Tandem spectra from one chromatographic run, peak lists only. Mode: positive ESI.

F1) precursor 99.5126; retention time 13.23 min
78.998 [0.17] 79.998 [0.12] 88.004 [0.70] 88.082 [0.20] 97.009 [1.00] 97.068 [0.12] 97.127 [0.06] 98.011 [0.23]

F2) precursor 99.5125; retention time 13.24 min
79.000 [0.05] 88.004 [0.20] 88.022 [0.04] 96.009 [0.03] 97.009 [1.00] 98.007 [0.22]

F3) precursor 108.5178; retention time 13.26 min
87.006 [0.10] 97.009 [0.37] 98.013 [1.00] 100.015 [0.11] 106.016 [0.25]

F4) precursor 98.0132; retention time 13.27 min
78.998 [0.29] 88.005 [0.90] 98.012 [1.00]

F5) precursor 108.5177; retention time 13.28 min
74.994 [0.04] 79.000 [0.04] 87.008 [0.05] 88.004 [0.06] 89.013 [0.05] 93.956 [0.04] 95.010 [0.05] 96.015 [0.07] 97.009 [0.17] 98.014 [1.00] 100.013 [0.13] 106.017 [0.05]

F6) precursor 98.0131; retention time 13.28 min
83.999 [0.53] 88.004 [0.64] 89.007 [0.40] 98.014 [1.00]

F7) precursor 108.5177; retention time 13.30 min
78.996 [0.08] 92.948 [0.05] 96.013 [0.19] 97.010 [0.23] 98.014 [1.00] 98.951 [0.08] 106.016 [0.11]

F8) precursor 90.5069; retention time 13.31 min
88.007 [1.00] 89.001 [0.37]

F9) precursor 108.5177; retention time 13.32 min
85.015 [0.10] 87.006 [0.13] 90.003 [0.10] 94.013 [0.06] 96.008 [0.12] 97.009 [0.23] 98.014 [1.00] 98.038 [0.10] 99.016 [0.07] 100.087 [0.04] 106.012 [0.09]

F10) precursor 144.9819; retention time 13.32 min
84.960 [0.09] 94.939 [0.11] 102.957 [0.10] 105.950 [0.07] 115.965 [0.08] 116.969 [0.15] 117.962 [0.17] 117.980 [0.36] 118.970 [0.22] 119.981 [0.06] 120.965 [0.13] 121.965 [0.49] 123.964 [0.17] 125.967 [0.06] 126.966 [0.06] 126.995 [0.07] 133.974 [0.08] 134.962 [0.07] 135.969 [0.06] 136.986 [0.07] 141.998 [0.05] 144.984 [1.00]

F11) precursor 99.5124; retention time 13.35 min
76.930 [0.03] 87.004 [0.07] 88.005 [0.80] 88.023 [0.14] 90.949 [0.12] 96.011 [0.18] 97.010 [1.00] 98.009 [0.10]

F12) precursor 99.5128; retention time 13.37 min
87.006 [0.13] 88.005 [0.26] 88.025 [0.12] 89.005 [0.06] 96.009 [0.10] 97.009 [1.00] 97.031 [0.13] 98.008 [0.16]

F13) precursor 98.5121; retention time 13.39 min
79.019 [0.12] 86.026 [0.12] 87.000 [0.40] 87.095 [0.07] 87.862 [0.16] 88.021 [0.13] 95.016 [0.13] 96.010 [1.00] 97.010 [0.48]

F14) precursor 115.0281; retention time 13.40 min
74.934 [0.49] 84.959 [0.30] 86.998 [0.23] 90.947 [1.00] 92.949 [0.37] 95.015 [0.28] 95.950 [0.27] 100.947 [0.30] 101.945 [0.24] 102.969 [0.29] 102.986 [0.31] 108.958 [0.59] 110.957 [0.19]

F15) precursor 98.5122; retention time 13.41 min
87.005 [0.94] 88.003 [0.08] 88.027 [0.16] 89.004 [0.17] 90.947 [0.08] 91.002 [0.10] 96.010 [1.00] 97.009 [0.38]

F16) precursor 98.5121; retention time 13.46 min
87.004 [0.82] 90.951 [0.05] 92.122 [0.07] 95.013 [0.06] 96.010 [1.00] 96.121 [0.05] 97.010 [0.26]

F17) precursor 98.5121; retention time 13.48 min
77.999 [0.10] 86.006 [0.17] 87.004 [1.00] 88.023 [0.04] 96.010 [0.70] 96.044 [0.03] 97.007 [0.07]

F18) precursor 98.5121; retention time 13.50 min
78.002 [0.03] 86.974 [0.03] 87.004 [0.88] 88.021 [0.04] 90.948 [0.05] 95.011 [0.08] 96.010 [1.00] 97.007 [0.05]

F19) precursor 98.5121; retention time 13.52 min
77.999 [0.09] 86.001 [0.04] 87.004 [1.00] 87.110 [0.03] 88.005 [0.05] 90.947 [0.07] 96.009 [0.52]

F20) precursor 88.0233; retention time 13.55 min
77.999 [0.29] 86.006 [1.00] 86.506 [0.20]

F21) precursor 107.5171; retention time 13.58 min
84.014 [0.42] 86.007 [0.23] 86.993 [0.11] 93.020 [1.00] 93.962 [0.04] 94.021 [0.09] 95.010 [0.19] 96.008 [0.18] 97.959 [0.09] 99.012 [0.09] 105.032 [0.13] 105.932 [0.06]

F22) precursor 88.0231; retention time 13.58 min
77.997 [0.18] 86.004 [1.00]

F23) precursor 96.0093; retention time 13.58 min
75.006 [0.15] 84.013 [0.35] 87.004 [0.14] 93.021 [1.00] 94.013 [0.23]

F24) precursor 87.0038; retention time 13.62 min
74.972 [0.23] 75.008 [0.48] 84.000 [0.28] 84.015 [1.00] 87.006 [0.19]

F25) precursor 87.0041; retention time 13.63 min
80.014 [0.27] 84.016 [1.00] 87.001 [0.27]

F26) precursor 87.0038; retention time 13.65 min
75.009 [0.30] 84.014 [1.00]

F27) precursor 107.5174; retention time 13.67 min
75.009 [0.03] 77.003 [0.05] 84.014 [0.14] 86.005 [0.16] 87.006 [0.21] 90.901 [0.04] 93.021 [1.00] 94.978 [0.06] 95.012 [0.11] 95.986 [0.05] 96.005 [0.13] 98.014 [0.07] 99.016 [0.05] 102.025 [0.07] 105.032 [0.10] 105.977 [0.04]

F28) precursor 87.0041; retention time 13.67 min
74.974 [0.25] 84.016 [1.00] 87.004 [0.55]

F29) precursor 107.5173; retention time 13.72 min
74.946 [0.08] 75.011 [0.19] 84.017 [0.25] 84.096 [0.11] 86.005 [0.37] 87.004 [0.15] 89.916 [0.09] 92.949 [0.08] 93.021 [1.00] 94.025 [0.16] 95.014 [0.11] 104.019 [0.10]

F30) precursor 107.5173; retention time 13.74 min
77.001 [0.19] 84.015 [0.13] 85.008 [0.26] 86.007 [0.21] 86.977 [0.13] 93.019 [1.00] 94.012 [0.12] 95.010 [0.39] 104.021 [0.10] 105.027 [0.16]

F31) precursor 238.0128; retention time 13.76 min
104.872 [0.15] 112.971 [0.13] 145.967 [0.15] 149.017 [0.17] 162.961 [0.12] 163.978 [0.13] 164.984 [1.00] 166.989 [0.23] 172.967 [0.14] 176.982 [0.16] 177.995 [0.51] 178.998 [0.16] 185.960 [0.14] 188.991 [0.14] 190.997 [0.13] 193.004 [0.13] 195.017 [0.42] 195.963 [0.14] 201.924 [0.14] 209.016 [0.19] 213.920 [0.15] 238.015 [0.26]

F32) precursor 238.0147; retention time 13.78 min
115.956 [0.12] 145.964 [0.17] 149.014 [0.15] 163.075 [0.15] 164.984 [0.60] 165.991 [0.22] 168.122 [0.14] 174.904 [0.19] 177.007 [0.31] 177.992 [1.00] 179.991 [0.12] 181.032 [0.11] 181.989 [0.13] 191.000 [0.20] 191.037 [0.12] 192.980 [0.17] 195.019 [0.25] 208.001 [0.34] 208.952 [0.13] 218.948 [0.12] 231.929 [0.18] 236.000 [0.19]

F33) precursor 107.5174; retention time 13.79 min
79.053 [0.08] 84.013 [0.15] 86.009 [0.14] 88.004 [0.11] 90.905 [0.10] 93.021 [1.00] 95.010 [0.28] 102.029 [0.13] 105.028 [0.17]

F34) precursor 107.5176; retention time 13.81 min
84.014 [0.13] 86.004 [0.37] 87.013 [0.20] 90.902 [0.09] 93.020 [1.00] 95.012 [0.39] 95.997 [0.15] 96.122 [0.12] 102.023 [0.32] 104.018 [0.14]

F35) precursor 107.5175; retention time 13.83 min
84.015 [0.50] 86.007 [0.25] 87.001 [0.21] 93.020 [1.00] 95.011 [0.13] 102.026 [0.22] 104.016 [0.13] 105.029 [0.28]

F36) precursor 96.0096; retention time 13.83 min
86.007 [1.00] 89.524 [0.39] 93.020 [0.56] 94.470 [0.41]

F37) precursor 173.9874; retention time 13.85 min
84.960 [0.22] 125.960 [0.09] 127.040 [0.13] 131.928 [0.20] 132.008 [0.12] 133.011 [0.13] 142.966 [0.15] 144.984 [0.11] 146.971 [0.11] 148.979 [0.23] 149.941 [0.63] 150.013 [1.00] 151.042 [0.18] 153.018 [0.14] 154.969 [0.11] 155.974 [0.21] 156.972 [0.11] 156.992 [0.11] 161.992 [0.10] 162.008 [0.10] 162.045 [0.10] 171.997 [0.11]

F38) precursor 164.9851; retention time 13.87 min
84.958 [0.26] 98.971 [0.13] 102.972 [0.21] 103.033 [0.10] 113.964 [0.12] 115.954 [0.10] 116.009 [0.11] 117.965 [0.07] 120.982 [0.08] 121.016 [0.12] 125.986 [0.09] 131.970 [0.10] 132.978 [0.11] 134.975 [0.10] 137.010 [0.11] 143.996 [0.31] 146.976 [0.04] 147.971 [0.10] 159.965 [0.12] 161.995 [0.10] 163.015 [0.13] 164.982 [1.00]

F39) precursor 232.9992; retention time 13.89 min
115.957 [0.15] 131.003 [0.11] 134.974 [0.19] 141.992 [0.08] 145.966 [0.31] 146.991 [0.07] 148.990 [0.33] 151.978 [0.11] 160.956 [0.18] 161.970 [0.09] 163.980 [0.14] 164.958 [0.10] 164.984 [0.32] 168.944 [0.09] 174.980 [0.08] 191.974 [0.31] 192.980 [1.00] 202.958 [0.08] 208.983 [0.09] 209.981 [0.30] 210.989 [0.09] 223.006 [0.08]

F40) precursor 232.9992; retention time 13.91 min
93.053 [0.09] 115.959 [0.13] 118.945 [0.20] 145.967 [0.11] 148.993 [0.10] 151.982 [0.14] 153.956 [0.09] 162.967 [0.14] 162.988 [0.12] 163.977 [0.25] 164.986 [0.48] 167.947 [0.13] 168.949 [0.16] 180.979 [0.15] 188.003 [0.10] 190.968 [0.23] 190.985 [0.14] 191.968 [0.37] 192.982 [1.00] 208.969 [0.12] 208.983 [0.10] 209.983 [0.36]

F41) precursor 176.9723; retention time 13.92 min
84.023 [0.15] 84.967 [0.12] 106.089 [0.10] 114.954 [0.11] 114.971 [0.35] 116.073 [0.10] 116.970 [0.11] 123.033 [0.12] 128.939 [0.12] 131.004 [0.83] 146.960 [0.26] 149.012 [0.61] 153.960 [0.24] 155.033 [0.12] 155.982 [0.23] 158.004 [0.25] 158.960 [0.45] 159.957 [0.11] 162.988 [0.13] 167.020 [0.39] 168.963 [0.10] 176.975 [1.00]

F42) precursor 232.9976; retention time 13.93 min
113.964 [0.12] 116.963 [0.16] 133.965 [0.12] 144.956 [0.17] 145.968 [0.08] 146.977 [0.12] 147.041 [0.08] 148.990 [0.14] 160.952 [0.12] 162.975 [0.24] 164.986 [1.00] 167.930 [0.15] 168.951 [0.11] 179.967 [0.18] 190.946 [0.15] 190.972 [0.32] 191.975 [0.29] 192.981 [0.75] 199.988 [0.12] 203.959 [0.10] 208.976 [0.25] 209.983 [0.53]

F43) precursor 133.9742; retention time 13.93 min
79.022 [0.17] 87.101 [0.20] 90.904 [0.23] 90.947 [0.21] 92.901 [0.14] 108.022 [0.23] 112.982 [0.29] 113.963 [1.00] 114.013 [0.31] 115.017 [0.64] 115.877 [0.11] 115.941 [0.30] 115.966 [0.45] 116.950 [0.30] 119.017 [0.28] 123.015 [0.32] 123.944 [0.23] 131.974 [0.64]

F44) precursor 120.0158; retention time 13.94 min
85.013 [0.06] 86.950 [0.08] 87.004 [0.10] 96.997 [0.07] 98.004 [0.16] 100.968 [0.19] 101.060 [0.08] 105.931 [0.08] 107.006 [0.22] 108.019 [0.04] 108.960 [0.08] 110.864 [0.06] 111.005 [0.09] 113.968 [0.09] 116.968 [0.12] 120.015 [1.00]

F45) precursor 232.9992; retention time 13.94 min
105.037 [0.08] 113.960 [0.07] 142.959 [0.08] 144.958 [0.16] 145.966 [0.24] 146.976 [0.15] 148.991 [0.10] 151.978 [0.09] 161.962 [0.14] 162.967 [0.20] 162.986 [0.07] 163.964 [0.09] 164.983 [0.31] 165.986 [0.08] 172.019 [0.08] 179.971 [0.07] 180.977 [0.09] 190.981 [0.27] 191.960 [0.15] 192.979 [1.00] 208.974 [0.18] 209.982 [0.27]

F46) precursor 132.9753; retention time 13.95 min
86.094 [0.30] 87.041 [0.09] 89.936 [0.07] 90.901 [0.08] 90.948 [0.27] 92.901 [0.09] 93.020 [0.18] 97.028 [0.05] 100.012 [0.12] 102.004 [0.05] 106.984 [0.11] 112.028 [1.00] 113.025 [0.24] 113.963 [0.53] 114.967 [0.10] 115.036 [0.10] 115.960 [0.15] 121.035 [0.12] 122.014 [0.11] 123.017 [0.23] 126.927 [0.07]

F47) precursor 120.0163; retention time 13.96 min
82.934 [0.05] 90.946 [0.04] 92.002 [0.05] 97.016 [0.15] 97.948 [0.05] 102.012 [0.07] 105.008 [0.04] 108.017 [0.12] 111.007 [0.05] 111.969 [0.04] 113.934 [0.06] 113.965 [0.05] 120.014 [1.00]

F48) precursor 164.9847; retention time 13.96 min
78.954 [0.13] 84.957 [0.17] 90.944 [0.13] 102.968 [0.08] 103.044 [0.09] 113.966 [0.09] 120.014 [0.11] 120.079 [0.09] 120.959 [0.16] 121.973 [0.11] 125.967 [0.12] 129.022 [0.08] 143.990 [0.10] 145.049 [0.10] 146.012 [0.13] 146.973 [0.20] 150.969 [0.10] 155.018 [0.10] 156.017 [0.10] 156.980 [0.09] 162.005 [0.09] 164.983 [1.00]

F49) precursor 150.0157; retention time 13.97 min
88.011 [0.15] 88.067 [0.28] 99.944 [0.18] 104.037 [0.49] 112.960 [0.18] 113.964 [0.25] 126.971 [0.20] 128.990 [0.22] 131.092 [0.32] 131.927 [0.50] 131.976 [0.71] 132.006 [0.24] 132.100 [1.00] 135.098 [0.22] 138.026 [0.26] 144.959 [0.19] 144.980 [0.40] 145.050 [0.24] 147.031 [0.39] 150.013 [0.87]

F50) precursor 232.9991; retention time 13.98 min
115.956 [0.19] 116.962 [0.25] 125.958 [0.09] 132.963 [0.13] 133.965 [0.09] 145.967 [0.18] 148.990 [0.10] 149.981 [0.10] 151.976 [0.29] 162.967 [0.12] 162.989 [0.13] 163.977 [0.11] 164.985 [0.72] 179.971 [0.19] 182.994 [0.09] 190.984 [0.45] 191.974 [0.41] 192.980 [1.00] 205.002 [0.10] 209.978 [0.19] 214.980 [0.11] 217.887 [0.09]

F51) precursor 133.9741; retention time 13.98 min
85.092 [0.22] 86.093 [0.26] 90.950 [0.40] 100.939 [0.20] 108.957 [0.20] 109.019 [0.31] 110.018 [0.31] 113.965 [0.54] 114.024 [0.34] 115.022 [0.49] 115.966 [0.70] 116.071 [0.28] 116.961 [0.20] 118.059 [0.24] 122.007 [0.33] 123.015 [0.61] 124.025 [0.43] 130.996 [0.32] 131.021 [0.29] 131.974 [1.00] 133.977 [0.42]

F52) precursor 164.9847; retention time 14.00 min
84.960 [0.41] 90.043 [0.06] 120.014 [0.30] 121.074 [0.11] 125.984 [0.10] 131.987 [0.09] 136.995 [0.09] 140.979 [0.09] 142.970 [0.27] 142.990 [0.10] 144.002 [0.07] 145.043 [0.08] 145.970 [0.08] 146.007 [0.10] 146.977 [0.09] 156.933 [0.09] 159.917 [0.09] 162.009 [0.16] 164.986 [1.00]

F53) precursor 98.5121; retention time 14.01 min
86.005 [0.10] 87.004 [0.75] 95.012 [0.05] 96.009 [1.00] 97.011 [0.05]

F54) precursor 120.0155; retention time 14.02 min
89.968 [0.06] 90.901 [0.06] 92.000 [0.10] 98.007 [0.05] 103.951 [0.06] 104.010 [0.08] 104.940 [0.07] 105.947 [0.08] 108.955 [0.05] 111.007 [0.11] 120.015 [1.00]

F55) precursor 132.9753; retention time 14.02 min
74.934 [0.05] 86.096 [0.25] 90.905 [0.13] 90.946 [0.13] 99.024 [0.16] 104.073 [0.10] 106.025 [0.29] 112.028 [1.00] 113.964 [0.60] 114.964 [0.09] 121.032 [0.10] 121.925 [0.04] 123.015 [0.24]

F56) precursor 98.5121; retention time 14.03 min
77.998 [0.08] 86.006 [0.06] 87.004 [0.78] 90.947 [0.04] 96.009 [1.00] 97.008 [0.04]

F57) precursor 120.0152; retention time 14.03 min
76.932 [0.07] 88.965 [0.07] 90.945 [0.07] 94.016 [0.14] 94.930 [0.16] 97.000 [0.12] 98.012 [0.12] 105.047 [0.08] 107.011 [0.11] 107.961 [0.09] 108.011 [0.13] 111.010 [0.20] 111.966 [0.07] 113.964 [0.09] 116.964 [0.30] 120.015 [1.00]

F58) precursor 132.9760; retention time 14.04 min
75.006 [0.08] 86.098 [0.16] 90.903 [0.08] 90.948 [0.08] 99.975 [0.09] 110.008 [0.13] 112.029 [0.51] 113.962 [1.00] 119.975 [0.08] 121.035 [0.32] 123.011 [0.12] 123.025 [0.12] 131.035 [0.09]

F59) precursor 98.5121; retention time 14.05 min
78.000 [0.06] 78.996 [0.05] 86.006 [0.08] 86.977 [0.04] 87.004 [1.00] 87.121 [0.04] 90.948 [0.05] 96.009 [0.87] 97.012 [0.03]

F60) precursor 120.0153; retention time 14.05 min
74.952 [0.04] 87.002 [0.07] 91.999 [0.04] 95.945 [0.04] 96.011 [0.03] 97.006 [0.04] 101.009 [0.03] 107.005 [0.04] 108.016 [0.05] 111.005 [0.04] 111.970 [0.08] 112.013 [0.04] 115.965 [0.06] 116.965 [0.08] 120.014 [1.00]

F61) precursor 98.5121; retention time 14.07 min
86.007 [0.07] 87.004 [0.91] 87.077 [0.05] 90.008 [0.03] 90.947 [0.04] 95.010 [0.04] 96.009 [1.00]

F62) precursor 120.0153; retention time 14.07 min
88.953 [0.08] 88.968 [0.05] 90.904 [0.16] 90.944 [0.08] 100.973 [0.19] 106.008 [0.14] 107.005 [0.11] 111.026 [0.14] 114.969 [0.10] 116.958 [0.08] 120.013 [1.00]

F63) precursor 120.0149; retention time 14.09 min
90.950 [0.09] 98.003 [0.14] 102.949 [0.07] 110.012 [0.18] 111.010 [0.38] 111.956 [0.09] 111.972 [0.07] 113.966 [0.10] 116.963 [0.25] 120.014 [1.00]

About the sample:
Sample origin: Mus musculus
Mass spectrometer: maXis
Preparation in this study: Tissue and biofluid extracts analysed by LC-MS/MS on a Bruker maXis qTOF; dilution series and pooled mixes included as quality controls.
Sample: treatment: saline, Streptococcus; material: liver
Data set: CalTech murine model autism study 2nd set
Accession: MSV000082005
